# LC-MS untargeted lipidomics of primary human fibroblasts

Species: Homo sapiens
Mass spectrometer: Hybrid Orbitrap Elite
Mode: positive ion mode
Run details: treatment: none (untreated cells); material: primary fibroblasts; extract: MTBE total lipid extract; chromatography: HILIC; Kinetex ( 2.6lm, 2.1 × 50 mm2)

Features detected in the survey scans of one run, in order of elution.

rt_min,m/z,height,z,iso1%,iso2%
2.94,502.410,6.0e3,-,-,-
2.94,372.066,5.7e3,-,-,-
2.94,628.478,4.9e3,-,-,-
2.94,684.469,4.9e3,-,-,-
2.94,425.363,4.3e3,-,-,-
2.95,256.176,1.9e4,-,-,-
2.95,444.368,1.3e4,-,-,-
2.95,295.227,8.6e3,-,-,-
2.95,368.264,7.9e3,-,-,-
2.95,715.540,5.5e3,-,-,-
2.95,738.550,5.4e3,-,-,-
2.95,810.558,4.3e3,-,-,-
2.97,414.358,1.5e4,-,-,-
2.97,298.222,1.5e4,-,-,-
2.97,326.254,1.3e4,-,-,-
2.97,584.452,1.1e4,-,-,-
2.97,516.389,9.1e3,-,-,-
2.97,460.363,8.5e3,-,-,-
2.97,906.259,8.0e3,-,-,-
2.97,223.217,7.0e3,-,-,-
2.97,268.212,6.7e3,-,-,-
2.97,644.437,5.8e3,-,-,-
2.97,478.353,5.7e3,-,-,-
2.97,834.239,5.5e3,-,-,-
2.97,228.232,4.6e3,-,-,-
2.97,513.836,4.4e3,-,-,-
2.97,515.377,4.2e3,-,-,-
2.98,442.352,1.8e4,-,-,-
2.98,460.327,8.4e3,-,-,-
2.98,488.394,7.1e3,-,-,-
2.98,824.771,6.7e3,-,-,-
2.98,458.311,6.5e3,-,-,-
2.98,448.290,6.4e3,-,-,-
2.98,387.330,5.4e3,-,-,-
2.98,296.207,4.6e3,-,-,-
3.00,430.352,1.7e4,-,-,-
3.00,450.358,1.4e4,-,-,-
3.00,774.084,9.2e3,-,-,-
3.00,314.233,8.2e3,-,-,-
3.00,527.413,7.2e3,-,-,-
3.00,346.259,6.9e3,-,-,-
3.00,429.340,5.4e3,-,-,-
3.00,538.163,4.2e3,-,-,-
3.00,332.999,4.1e3,-,-,-
3.00,459.416,3.7e3,-,-,-
3.01,759.567,1.1e4,2,69,-
3.01,446.347,7.6e3,-,-,-
3.01,474.342,6.5e3,-,-,-
3.01,610.431,5.2e3,-,-,-
3.01,312.326,3.7e3,-,-,-
3.02,290.269,7.7e3,-,-,-
3.02,225.196,7.1e3,-,-,-
3.02,838.786,6.7e3,-,-,-
3.02,526.446,5.9e3,-,-,-
3.02,200.145,5.9e3,-,-,-
3.02,572.452,5.2e3,-,-,-
3.02,656.473,5.1e3,-,-,-
3.04,353.252,9.6e3,-,-,-
3.04,300.202,9.4e3,-,-,-
3.04,437.345,6.7e3,-,-,-
3.04,501.398,6.1e3,-,-,-
3.04,363.253,5.7e3,-,-,-
3.04,472.436,5.5e3,-,-,-
3.04,654.494,4.7e3,-,-,-
3.05,416.337,1.6e4,-,-,-
3.05,716.552,1.5e4,-,-,-
3.05,458.384,1.2e4,-,-,-
3.05,482.405,9.5e3,-,-,-
3.05,554.405,9.5e3,-,-,-
3.05,626.462,9.5e3,-,-,-
3.05,442.389,8.8e3,-,-,-
3.05,596.452,7.6e3,-,-,-
3.05,710.519,7.5e3,-,-,-
3.05,445.335,6.5e3,-,-,-
3.05,638.463,6.1e3,-,-,-
3.05,848.771,6.0e3,-,-,-
3.05,470.420,5.1e3,-,-,-
3.05,516.353,5.0e3,-,-,-
3.05,613.554,4.1e3,-,-,-
3.06,428.373,1.6e4,-,-,-
3.06,251.000,8.1e3,-,-,-
3.06,388.269,7.3e3,-,-,-
3.06,412.342,7.1e3,-,-,-
3.06,611.184,6.8e3,-,-,-
3.06,415.361,5.4e3,-,-,-
3.06,588.410,5.2e3,-,-,-
3.06,572.379,4.8e3,-,-,-
3.06,670.452,4.3e3,-,-,-
3.08,500.394,1.8e4,-,-,-
3.08,1104.871,1.2e4,-,-,-
3.08,598.431,1.0e4,-,-,-
3.08,546.400,7.5e3,-,-,-
3.08,413.362,7.0e3,-,-,-
3.08,207.159,6.1e3,-,-,-
3.08,200.237,6.1e3,-,-,-
3.08,490.337,5.7e3,-,-,-
3.08,353.222,5.3e3,-,-,-
3.09,498.379,1.4e4,-,-,-
3.09,556.420,1.4e4,-,-,-
3.09,408.368,7.5e3,-,-,-
3.09,485.811,7.0e3,-,-,-
3.09,474.378,5.9e3,-,-,-
3.09,346.259,4.1e3,-,-,-
3.10,1076.839,2.0e4,1,70,-
3.10,262.253,9.9e3,-,-,-
3.10,242.284,7.1e3,-,-,-
3.10,336.311,6.3e3,-,-,-
3.10,610.468,6.2e3,-,-,-
3.10,640.615,6.0e3,-,-,-
3.10,226.180,6.0e3,-,-,-
3.10,640.442,5.9e3,-,-,-
3.10,590.426,4.3e3,-,-,-
3.12,367.238,8.0e3,-,-,-
3.12,484.384,6.9e3,-,-,-
3.12,524.452,6.1e3,-,-,-
3.12,371.279,4.4e3,-,-,-
3.13,287.078,9.1e3,-,-,-
3.13,544.384,8.5e3,-,-,-
3.13,614.483,8.5e3,-,-,-
3.13,528.410,7.5e3,-,-,-
3.13,598.468,7.4e3,-,-,-
3.13,224.128,6.1e3,-,-,-
3.13,266.248,5.9e3,-,-,-
3.15,304.285,1.8e4,-,-,-
3.15,640.478,8.0e3,-,-,-
3.15,626.426,6.6e3,-,-,-
3.15,457.372,6.5e3,-,-,-
3.15,738.550,6.3e3,-,-,-
3.15,298.274,5.7e3,-,-,-
3.15,670.488,5.7e3,-,-,-
3.15,431.356,5.7e3,-,-,-
3.15,256.264,5.5e3,-,-,-
3.15,852.801,5.5e3,-,-,-
3.15,672.468,5.4e3,-,-,-
3.15,402.285,5.4e3,-,-,-
3.15,301.141,5.2e3,-,-,-
3.15,432.295,4.7e3,-,-,-
3.16,722.510,1.2e4,-,-,-
3.16,584.473,9.8e3,-,-,-
3.16,264.085,6.9e3,-,-,-
3.16,277.201,5.3e3,-,-,-
3.16,616.463,4.5e3,-,-,-
3.17,215.080,1.9e4,-,-,-
3.17,206.242,1.3e4,-,-,-
3.17,401.382,1.2e4,-,-,-
3.17,476.321,7.2e3,-,-,-
3.17,386.290,6.6e3,-,-,-
3.17,429.377,6.3e3,-,-,-
3.17,878.817,5.8e3,-,-,-
3.17,450.321,5.6e3,-,-,-
3.17,682.488,5.3e3,-,-,-
3.17,685.203,5.2e3,-,-,-
3.17,347.183,4.4e3,-,-,-
3.19,636.592,1.8e4,1,49,-
3.19,680.480,1.5e4,-,-,-
3.19,781.579,1.3e4,-,-,-
3.19,795.594,1.0e4,-,-,-
3.19,556.457,6.7e3,-,-,-
3.19,572.452,6.6e3,-,-,-
3.19,282.228,5.5e3,-,-,-
3.19,890.817,5.1e3,-,-,-
3.19,672.526,4.7e3,-,-,-
3.19,513.419,4.5e3,-,-,-
3.20,886.559,1.5e4,-,-,-
3.20,388.394,1.1e4,-,-,-
3.20,368.243,1.0e4,-,-,-
3.20,456.405,7.5e3,-,-,-
3.20,382.316,7.3e3,-,-,-
3.20,227.176,6.4e3,-,-,-
3.20,445.371,5.0e3,-,-,-
3.20,469.363,4.6e3,-,-,-
3.21,201.142,1.6e4,-,-,-
3.21,209.201,1.4e4,-,-,-
3.21,313.127,1.3e4,-,-,-
3.21,368.425,1.3e4,-,-,-
3.21,540.425,1.1e4,-,-,-
3.21,316.212,9.7e3,-,-,-
3.21,451.361,8.4e3,-,-,-
3.21,530.405,7.9e3,-,-,-
3.21,472.399,7.7e3,-,-,-
3.21,251.248,6.1e3,-,-,-
3.21,340.233,5.6e3,-,-,-
3.21,529.429,5.2e3,-,-,-
3.21,804.603,4.9e3,-,-,-
3.21,513.397,4.8e3,-,-,-
3.21,686.200,4.7e3,-,-,-
3.23,751.562,1.2e4,-,-,-
3.23,244.206,7.5e3,-,-,-
3.23,766.531,7.5e3,-,-,-
3.23,298.347,7.2e3,-,-,-
3.23,792.605,5.9e3,-,-,-
3.23,478.352,5.7e3,-,-,-
3.23,289.228,5.7e3,-,-,-
3.23,219.175,5.4e3,-,-,-
3.23,298.223,5.2e3,-,-,-
3.23,400.350,4.9e3,-,-,-
3.23,527.413,4.2e3,-,-,-
3.23,526.373,4.0e3,-,-,-
3.24,760.578,1.3e4,-,-,-
3.24,363.293,7.7e3,-,-,-
